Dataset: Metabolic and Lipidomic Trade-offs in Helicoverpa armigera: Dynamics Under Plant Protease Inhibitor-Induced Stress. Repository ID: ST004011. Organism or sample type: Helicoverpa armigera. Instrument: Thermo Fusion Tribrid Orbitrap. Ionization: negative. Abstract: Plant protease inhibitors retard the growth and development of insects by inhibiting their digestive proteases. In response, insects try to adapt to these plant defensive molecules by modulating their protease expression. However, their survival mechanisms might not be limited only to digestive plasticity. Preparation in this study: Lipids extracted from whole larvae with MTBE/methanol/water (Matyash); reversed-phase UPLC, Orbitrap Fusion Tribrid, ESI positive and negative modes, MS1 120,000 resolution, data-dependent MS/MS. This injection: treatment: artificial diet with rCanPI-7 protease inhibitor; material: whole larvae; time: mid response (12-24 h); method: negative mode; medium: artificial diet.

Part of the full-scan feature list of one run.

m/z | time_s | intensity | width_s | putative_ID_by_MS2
472.8338 | 5 | 2.4e5 | 9 |
336.8589 | 5 | 1.8e5 | 7 |
326.9035 | 6 | 1.7e5 | 17 |
258.9161 | 6 | 9.7e4 | 13 |
394.8909 | 7 | 3.6e5 | 21 |
588.8982 | 29 | 1.1e5 | 21 |
452.9231 | 30 | 1.9e5 | 21 |
384.9355 | 30 | 1.7e5 | 22 |
520.9105 | 30 | 1.5e5 | 21 |
370.9756 | 34 | 3.2e6 | 5 |
347.9965 | 34 | 9.3e5 | 5 |
391.1023 | 34 | 7.1e5 | 7 |
377.0865 | 34 | 4.0e5 | 8 |
281.0367 | 34 | 3.0e5 | 7 |
256.0600 | 34 | 2.8e5 | 7 |
393.0994 | 34 | 2.3e5 | 5 |
258.0624 | 34 | 2.0e5 | 6 |
274.0575 | 34 | 1.9e5 | 6 | C10H12NO8-
277.0572 | 34 | 1.5e5 | 6 |
549.1691 | 34 | 1.4e5 | 8 |
379.0837 | 34 | 1.3e5 | 8 |
330.0603 | 34 | 1.3e5 | 5 |
316.7399 | 34 | 1.3e5 | 5 |
553.1558 | 34 | 9.8e4 | 6 |
441.0067 | 36 | 2.9e6 | 7 |
351.0676 | 36 | 1.6e6 | 7 |
279.0397 | 36 | 9.3e5 | 7 |
350.0737 | 36 | 8.0e5 | 7 |
387.1156 | 36 | 4.5e5 | 9 |
323.0894 | 36 | 3.4e5 | 9 | C14H15N2O7-
438.2009 | 36 | 2.9e5 | 9 |
360.7145 | 36 | 2.8e5 | 7 |
362.7147 | 36 | 2.6e5 | 7 |
300.9223 | 36 | 2.1e5 | 8 |
402.1347 | 36 | 2.1e5 | 9 |
267.0743 | 36 | 1.9e5 | 9 |
341.1099 | 36 | 1.6e5 | 9 |
563.1848 | 36 | 1.6e5 | 10 |
355.1261 | 36 | 1.4e5 | 9 |
521.1532 | 36 | 1.4e5 | 9 |
310.0789 | 36 | 9.6e4 | 7 |
427.0873 | 37 | 7.1e6 | 7 |
357.0573 | 37 | 8.4e5 | 5 |
302.1019 | 37 | 5.1e5 | 9 | C9H21NO8P-
417.1053 | 37 | 4.4e5 | 7 |
289.0687 | 37 | 4.4e5 | 9 |
243.0630 | 37 | 4.3e5 | 9 |
287.0030 | 37 | 3.3e5 | 7 |
334.0765 | 37 | 3.2e5 | 7 |
254.0000 | 37 | 2.9e5 | 7 |
442.1369 | 37 | 2.7e5 | 9 |
461.1319 | 37 | 2.3e5 | 7 |
347.0610 | 37 | 2.2e5 | 7 |
485.0933 | 37 | 2.1e5 | 9 |
364.0921 | 37 | 1.6e5 | 7 |
318.1179 | 37 | 1.5e5 | 7 |
431.1207 | 37 | 1.4e5 | 7 |
293.0499 | 37 | 1.4e5 | 7 |
389.1326 | 37 | 1.4e5 | 7 |
294.0840 | 37 | 1.3e5 | 11 |
359.0852 | 37 | 1.3e5 | 9 |
491.1426 | 37 | 1.3e5 | 7 |
399.0977 | 37 | 1.2e5 | 5 |
255.9972 | 37 | 1.2e5 | 7 |
471.0777 | 37 | 1.2e5 | 9 |
319.0293 | 37 | 1.0e5 | 7 |
327.0247 | 37 | 1.0e5 | 9 |
359.1000 | 39 | 2.3e7 | 9 |
432.1525 | 39 | 9.8e5 | 9 |
329.0887 | 39 | 8.1e5 | 11 |
264.0289 | 39 | 7.9e5 | 7 |
459.1637 | 39 | 6.1e5 | 9 |
443.0613 | 39 | 3.5e5 | 9 |
418.1369 | 39 | 3.2e5 | 11 |
313.0940 | 39 | 3.1e5 | 9 |
287.0449 | 39 | 3.0e5 | 9 |
296.8832 | 39 | 2.8e5 | 7 |
229.0239 | 39 | 2.1e5 | 7 |
396.9473 | 39 | 1.7e5 | 5 |
347.9906 | 39 | 1.5e5 | 5 |
312.9856 | 39 | 1.4e5 | 5 |
266.0890 | 39 | 1.3e5 | 9 |
527.0233 | 39 | 1.2e5 | 7 |
431.9522 | 39 | 1.1e5 | 5 |
478.1736 | 41 | 4.0e5 | 9 |
444.1891 | 41 | 2.4e5 | 7 |
380.8448 | 41 | 1.5e5 | 7 |
421.1379 | 41 | 1.3e5 | 13 |
436.1263 | 41 | 1.3e5 | 9 |
403.1259 | 43 | 2.3e6 | 9 | C17H23O11-
393.1779 | 43 | 2.9e5 | 9 |
263.0418 | 43 | 1.2e5 | 7 |
457.2935 | 43 | 1.1e5 | 16 |
375.1320 | 43 | 1.0e5 | 13 | C17H19N4O6-
343.2134 | 45 | 4.7e5 | 16 | C18H31O6-
449.1315 | 45 | 1.9e5 | 16 | C18H25O13-
335.0781 | 45 | 1.7e5 | 7 | C16H15O8-
361.1502 | 45 | 1.2e5 | 9 |
481.1367 | 45 | 1.1e5 | 9 |
598.2482 | 45 | 1.1e5 | 9 |
409.2008 | 45 | 1.0e5 | 13 |
433.2103 | 45 | 9.6e4 | 9 |
514.2859 | 46 | 1.7e6 | 9 |
439.2825 | 46 | 4.6e5 | 14 | C23H39N2O6-
468.1636 | 46 | 3.4e5 | 11 |
391.1902 | 46 | 2.4e5 | 11 |
377.1826 | 46 | 2.3e5 | 9 |
341.1977 | 46 | 1.2e5 | 16 | C18H29O6-
445.1727 | 46 | 1.1e5 | 9 |
301.0725 | 48 | 6.1e6 | 9 | C16H13O6-
273.1714 | 48 | 3.1e5 | 11 | C14H25O5-
987.5201 | 48 | 2.1e5 | 11 |
449.2767 | 48 | 1.4e5 | 13 |
275.9978 | 48 | 1.2e5 | 9 | C12H6NO5S-
508.2694 | 48 | 1.0e5 | 13 |
393.2057 | 50 | 4.3e5 | 11 | C18H34O7P-
347.2445 | 50 | 2.1e5 | 11 |
596.3225 | 50 | 1.7e5 | 11 |
325.2031 | 52 | 6.6e5 | 16 | C18H29O5-
345.2289 | 52 | 6.0e5 | 14 | C18H33O6-
413.1956 | 52 | 2.4e5 | 13 |
301.2020 | 52 | 1.3e5 | 14 |
397.2715 | 52 | 1.3e5 | 11 | C21H37N2O5-
494.3137 | 52 | 1.2e5 | 11 |
447.1353 | 52 | 1.1e5 | 9 |
267.0669 | 52 | 1.0e5 | 9 |
329.2340 | 54 | 1.2e7 | 14 |
441.2979 | 54 | 1.0e6 | 11 | C23H41N2O6-
498.2906 | 54 | 9.4e5 | 12 |
421.2717 | 54 | 2.3e5 | 23 | C23H37N2O5-
423.2873 | 55 | 3.4e6 | 11 | C23H39N2O5-
331.2482 | 55 | 2.5e6 | 11 |
327.2190 | 55 | 2.0e6 | 18 | C18H31O5-
464.3027 | 55 | 1.6e6 | 11 |
255.1607 | 55 | 3.5e5 | 12 | C14H23O4-
659.4760 | 55 | 2.0e5 | 11 |
397.2215 | 55 | 1.8e5 | 16 |
307.1921 | 55 | 1.0e5 | 25 |
475.2921 | 57 | 2.5e5 | 12 | C24H43O9-
399.2871 | 57 | 2.5e5 | 11 | C21H39N2O5-
283.0617 | 59 | 6.1e5 | 11 |
257.1763 | 59 | 5.6e5 | 12 | C14H25O4-
375.1948 | 59 | 1.2e5 | 11 |
490.2585 | 61 | 1.4e5 | 14 | C23H41NO8P-
580.3268 | 63 | 4.1e5 | 12 |
431.2655 | 63 | 2.8e5 | 16 |
492.2740 | 63 | 2.5e5 | 14 |
578.3111 | 63 | 2.4e5 | 11 |
443.3133 | 63 | 1.9e5 | 11 | C23H43N2O6-
425.3026 | 64 | 7.0e5 | 12 |
377.2103 | 64 | 2.6e5 | 12 | C18H34O6P-
534.2287 | 64 | 2.2e5 | 11 |
283.1919 | 64 | 1.5e5 | 18 |
420.2512 | 64 | 1.5e5 | 11 | C22H34N3O5-
375.0529 | 64 | 1.2e5 | 9 |
467.2657 | 64 | 1.1e5 | 11 |
471.0626 | 64 | 1.1e5 | 11 |
441.2500 | 66 | 2.9e5 | 11 | C23H37O8-
285.2075 | 66 | 2.8e5 | 14 | C16H29O4-
393.2290 | 66 | 2.4e5 | 11 |
550.3145 | 66 | 1.2e5 | 11 |
485.2764 | 66 | 1.2e5 | 9 |
329.0480 | 66 | 9.9e4 | 9 |
395.2444 | 68 | 2.6e6 | 11 |
431.2211 | 68 | 3.7e5 | 11 |
433.2811 | 68 | 3.7e5 | 12 |
429.2499 | 68 | 1.5e5 | 14 |
259.1918 | 68 | 1.3e5 | 11 | C14H27O4-
293.1763 | 70 | 2.9e5 | 18 | C17H25O4-
351.2182 | 71 | 1.2e5 | 11 |
448.3076 | 73 | 6.3e5 | 12 |
463.2710 | 73 | 1.1e5 | 16 | C26H39O7-
287.2232 | 73 | 1.1e5 | 21 | C16H31O4-
311.2237 | 75 | 7.7e6 | 20 | C18H31O4-
431.1847 | 75 | 7.2e5 | 11 |
327.2293 | 75 | 4.7e5 | 11 | C17H31N2O4-
453.2866 | 75 | 2.9e5 | 11 |
379.2108 | 75 | 2.4e5 | 20 | C19H32NaO6-
407.2810 | 75 | 1.9e5 | 11 |
263.1658 | 75 | 1.4e5 | 9 | C16H23O3-
421.1563 | 75 | 1.2e5 | 11 |
423.2872 | 77 | 3.5e6 | 12 | C23H39N2O5-
617.2745 | 77 | 5.6e5 | 12 | LPI 20:5, C29H47O12P [M-H]-
491.2748 | 77 | 1.3e5 | 12 | C24H40N2NaO7-
661.2623 | 77 | 1.2e5 | 14 |
459.2972 | 77 | 1.1e5 | 14 |
593.2746 | 79 | 3.7e6 | 14 | LPI 18:3, C27H47O12P [M-H]-
265.1484 | 79 | 7.2e5 | 11 | C12H26O4S [M-H]-
542.2535 | 79 | 4.1e5 | 14 |
518.2533 | 80 | 1.9e6 | 14 | C24H41NO9P-
625.4700 | 80 | 1.6e5 | 12 |
661.2775 | 80 | 1.1e5 | 23 |
297.1534 | 82 | 1.2e6 | 12 |
353.2450 | 82 | 2.2e5 | 18 | C19H33N2O4-
313.2279 | 82 | 1.2e5 | 12 |
313.2386 | 84 | 1.6e7 | 14 |
627.4855 | 84 | 4.1e5 | 11 | C36H67O8-
390.2404 | 84 | 2.9e5 | 12 |
349.2156 | 84 | 1.8e5 | 12 |
649.4678 | 84 | 1.2e5 | 11 | C36H66NaO8-
550.2237 | 84 | 1.2e5 | 12 |
309.2081 | 86 | 7.8e5 | 19 | C18H29O4-
381.2264 | 86 | 5.1e5 | 14 | C19H34NaO6-
505.2581 | 86 | 2.5e5 | 14 | LPG 18:3, C24H43O9P [M-H]-
449.2140 | 87 | 1.4e5 | 14 |
569.2742 | 89 | 1.4e5 | 12 | LPI 16:1, C25H47O12P [M-H]-
415.2706 | 91 | 2.5e5 | 12 |
536.3002 | 91 | 2.0e5 | 11 |
341.2448 | 91 | 1.2e5 | 12 | C18H33N2O4-
494.2531 | 93 | 2.3e5 | 14 | C22H41NO9P-
293.2126 | 95 | 2.8e5 | 12 | C18H29O3-
309.1750 | 95 | 1.2e5 | 12 |
425.3027 | 96 | 1.2e6 | 14 | C23H41N2O5-
663.2777 | 96 | 3.4e5 | 14 | C28H49NaO14P-
379.2607 | 96 | 1.4e5 | 14 |
731.2654 | 96 | 1.1e5 | 9 |
595.2906 | 98 | 1.2e7 | 19 |
586.3167 | 98 | 1.6e5 | 18 | LPC 20:5, C28H48NO7P [M+HCOO]-
476.2769 | 102 | 2.3e6 | 14 |
562.3165 | 103 | 7.6e6 | 16 |
311.1693 | 103 | 2.1e6 | 18 | C17H27O3S-
991.5818 | 103 | 1.8e5 | 12 |
1070.5615 | 103 | 1.2e5 | 14 |
474.2640 | 105 | 1.8e7 | 18 |
498.2636 | 105 | 3.1e5 | 16 | LPE 20:5, C25H42NO7P [M-H]-
995.5403 | 105 | 2.2e5 | 16 |
630.3038 | 105 | 2.2e5 | 21 | C28H50NNaO11P-
949.5349 | 105 | 2.1e5 | 12 |
1037.5874 | 105 | 1.1e5 | 14 |
520.2693 | 107 | 1.2e7 | 21 | C24H43NO9P-
542.2511 | 107 | 7.7e5 | 23 |
790.5263 | 107 | 2.2e5 | 11 |
474.2448 | 107 | 1.4e5 | 16 |
315.2545 | 109 | 3.5e6 | 11 | C18H35O4-
405.2766 | 109 | 1.2e6 | 12 |
512.3005 | 109 | 4.8e5 | 16 |
351.2314 | 109 | 1.3e5 | 12 |
507.2737 | 110 | 1.6e6 | 16 |
485.0694 | 110 | 2.4e5 | 12 |
534.2847 | 110 | 2.0e5 | 14 |
355.2607 | 112 | 2.7e6 | 12 |
610.2385 | 114 | 2.4e5 | 28 |
504.2742 | 114 | 1.5e5 | 16 | C24H43NO8P-
678.2262 | 116 | 9.7e4 | 27 |
367.2606 | 117 | 4.0e5 | 14 |
518.2903 | 117 | 1.7e5 | 12 | C25H45NO8P-
295.2281 | 121 | 3.3e6 | 14 | C18H31O3-
538.3158 | 121 | 1.2e6 | 14 |
450.2631 | 121 | 3.9e5 | 16 | LPE 16:1, C21H42NO7P [M-H]-
293.1800 | 121 | 2.0e5 | 14 | Myristyl sulfate, C14H30O4S [M-H]-
606.3045 | 121 | 1.1e5 | 14 |
571.2895 | 123 | 6.1e5 | 14 | LPI 16:0, C25H49O12P [M-H]-
363.2156 | 123 | 1.6e5 | 12 | C19H32NaO5-
452.2787 | 126 | 6.8e5 | 12 | C21H43NO7P-
293.2126 | 126 | 5.8e5 | 12 |
325.1845 | 128 | 1.8e6 | 11 |
381.2761 | 128 | 7.8e5 | 9 |
433.2367 | 128 | 3.0e5 | 14 | C21H38O7P-
496.2686 | 128 | 2.9e5 | 9 | LPS 16:0, C22H44NO9P [M-H]-
476.2772 | 132 | 2.2e6 | 9 |
632.3203 | 135 | 9.0e5 | 35 | C28H52NNaO11P-
564.3051 | 135 | 6.3e5 | 7 |
554.3050 | 135 | 3.2e5 | 17 |
564.3655 | 135 | 1.7e5 | 16 |
526.3165 | 135 | 1.6e5 | 14 |
564.2965 | 135 | 1.5e5 | 10 |
564.2898 | 135 | 1.3e5 | 7 |
1151.6549 | 135 | 1.3e5 | 14 |
564.3345 | 137 | 7.8e7 | 16 | C26H50NO7P [M+HCOO]-
565.3310 | 137 | 2.3e7 | 16 |
1083.6668 | 137 | 2.5e6 | 12 |
597.3069 | 137 | 1.7e6 | 26 | LPI 18:1, C27H51O12P [M-H]-
504.3113 | 137 | 6.1e5 | 14 | C25H47NO7P-
476.3015 | 137 | 2.1e5 | 19 |
1063.6028 | 137 | 1.9e5 | 33 |
476.2813 | 139 | 5.8e7 | 19 | C23H44NO7P [M-H]-
995.6147 | 139 | 3.5e6 | 12 |
953.5679 | 139 | 1.2e6 | 16 |
564.3100 | 139 | 5.6e5 | 16 |
564.3151 | 139 | 5.4e5 | 17 |
588.3077 | 139 | 1.6e5 | 10 |
279.2339 | 139 | 1.3e5 | 21 |
477.2596 | 139 | 1.1e5 | 16 |
476.2634 | 140 | 4.1e5 | 21 |
522.2855 | 144 | 2.5e6 | 30 | C24H45NO9P-
369.2771 | 144 | 1.9e5 | 21 | C20H37N2O4-
1064.6064 | 144 | 9.7e4 | 32 |
479.2964 | 144 | 9.5e4 | 16 |
407.2933 | 147 | 1.5e7 | 16 | C23H40N2O4 [M-H]-
485.2835 | 147 | 9.5e6 | 32 |
884.5815 | 147 | 1.2e6 | 12 |
297.2444 | 147 | 7.8e5 | 28 | C18H33O3-
893.5858 | 147 | 6.6e5 | 11 |
926.6287 | 147 | 4.6e5 | 14 |
815.5946 | 147 | 4.2e5 | 9 |
443.2699 | 147 | 1.4e5 | 16 |
783.5374 | 147 | 1.0e5 | 12 |
476.3053 | 149 | 1.7e5 | 9 |
596.3363 | 149 | 1.1e5 | 16 |
407.2820 | 151 | 1.8e5 | 11 |
485.2688 | 151 | 1.3e5 | 11 |
407.2775 | 151 | 1.0e5 | 12 |
544.2676 | 160 | 6.2e5 | 41 | C26H43NO9P-
509.2896 | 160 | 3.1e5 | 18 |
700.3074 | 163 | 1.6e5 | 25 |
612.2544 | 165 | 2.1e5 | 23 |
680.2420 | 167 | 9.9e4 | 21 |
339.2004 | 169 | 4.0e5 | 23 | C19H31O3S-
561.3298 | 169 | 1.9e5 | 16 |
581.3157 | 169 | 1.3e5 | 21 |
366.2653 | 172 | 1.5e5 | 16 |
372.2759 | 176 | 1.6e5 | 14 |
540.3320 | 179 | 9.2e6 | 14 |
608.3188 | 179 | 5.9e5 | 14 | C26H52NNaO11P-
676.3065 | 179 | 2.5e5 | 16 |
744.2943 | 181 | 1.3e5 | 16 |
435.2521 | 188 | 1.5e5 | 14 | C21H40O7P-
383.2920 | 190 | 4.2e6 | 12 | C21H39N2O4-
451.2794 | 190 | 3.1e5 | 12 |
519.2669 | 190 | 1.3e5 | 9 |
452.2795 | 198 | 1.1e6 | 17 |
634.3352 | 198 | 9.0e5 | 36 | C28H54NNaO11P-
1087.6976 | 198 | 5.6e5 | 11 |
566.3383 | 198 | 4.3e5 | 17 |
566.3297 | 198 | 2.5e5 | 13 |
566.3235 | 198 | 1.9e5 | 17 |
506.3264 | 198 | 1.8e5 | 15 |
556.3198 | 198 | 1.5e5 | 20 | C26H52ClNO7P-
1155.6852 | 198 | 1.3e5 | 15 |
566.3493 | 199 | 2.7e7 | 17 | C26H52NO7P [M+HCOO]-
1061.6822 | 199 | 1.1e5 | 13 |
478.2959 | 201 | 1.9e7 | 18 | LPE 18:1, C23H46NO7P [M-H]-
999.6451 | 201 | 5.9e5 | 15 |
973.6299 | 201 | 1.1e5 | 13 |
957.5983 | 203 | 1.8e5 | 13 |
1067.6326 | 203 | 1.4e5 | 20 |
478.2756 | 203 | 1.3e5 | 18 |
546.2825 | 207 | 5.7e5 | 39 |
336.2551 | 207 | 1.7e5 | 14 |
299.2596 | 210 | 9.8e4 | 34 |
470.3500 | 212 | 1.6e5 | 14 |
409.3078 | 214 | 5.2e6 | 16 | C23H41N2O4-
477.2973 | 214 | 2.4e5 | 18 |
702.3227 | 222 | 2.6e5 | 48 |
592.3628 | 224 | 2.3e5 | 16 | LPC 20:2, C28H54NO7P [M+HCOO]-
770.3101 | 226 | 1.3e5 | 39 |
614.2698 | 228 | 2.1e5 | 42 |
682.2573 | 228 | 1.2e5 | 39 |
395.2442 | 229 | 1.1e5 | 14 |
554.3469 | 233 | 3.0e5 | 18 |
447.0923 | 235 | 2.2e5 | 16 |
269.2124 | 236 | 3.0e5 | 25 | C16H29O3-
495.2425 | 236 | 1.1e5 | 18 |
525.3354 | 238 | 1.1e5 | 28 |
563.3443 | 242 | 1.8e5 | 16 |
529.2811 | 247 | 1.0e5 | 19 |
485.2829 | 261 | 1.1e6 | 33 |
399.2754 | 261 | 4.9e5 | 16 |
389.2467 | 261 | 4.7e5 | 20 |
377.1427 | 282 | 1.1e5 | 14 |
277.2174 | 282 | 9.6e4 | 19 |
653.4068 | 286 | 4.2e5 | 14 |
621.3286 | 286 | 3.4e5 | 14 |
568.3628 | 289 | 1.0e6 | 16 |
636.3503 | 289 | 1.0e5 | 16 |
271.2282 | 298 | 7.6e5 | 25 | C16H31O3-
815.4056 | 298 | 4.4e5 | 18 |
795.2749 | 298 | 2.2e5 | 16 |
783.3352 | 298 | 1.6e5 | 18 |
701.4284 | 300 | 5.2e6 | 18 | C40H61O10-
655.4226 | 300 | 2.1e6 | 18 | C39H59O8-
691.3998 | 300 | 1.7e6 | 18 |
718.4182 | 300 | 4.4e5 | 18 |
681.2976 | 300 | 4.2e5 | 11 |
769.4156 | 300 | 3.2e5 | 18 | C41H60F3O10-
411.3233 | 300 | 1.2e5 | 16 |
740.4394 | 300 | 1.2e5 | 16 |
327.1272 | 302 | 4.6e5 | 16 |
554.3288 | 302 | 1.7e5 | 14 |
449.3126 | 302 | 1.5e5 | 14 |
472.3649 | 302 | 1.0e5 | 16 |
378.3017 | 304 | 2.3e5 | 12 |
497.2584 | 307 | 3.6e5 | 12 |
480.3099 | 313 | 8.3e5 | 16 |
568.3626 | 314 | 9.4e5 | 14 |
613.3520 | 314 | 1.2e5 | 14 |
636.3502 | 314 | 9.9e4 | 16 |
623.3808 | 316 | 6.5e5 | 14 |
426.3017 | 318 | 1.3e5 | 16 |
297.2437 | 320 | 3.8e5 | 30 | C18H33O3-
585.3585 | 322 | 8.4e5 | 14 |
575.3297 | 322 | 4.4e5 | 16 |
602.3487 | 322 | 1.1e5 | 16 |
539.3529 | 322 | 1.0e5 | 16 | C29H51N2O5S-
699.3360 | 323 | 2.1e5 | 16 |
463.2892 | 332 | 1.1e5 | 14 |
514.8936 | 336 | 1.4e5 | 194 |
656.8858 | 338 | 1.4e5 | 148 |
582.8813 | 338 | 1.1e5 | 181 |
401.2911 | 341 | 6.1e5 | 20 |
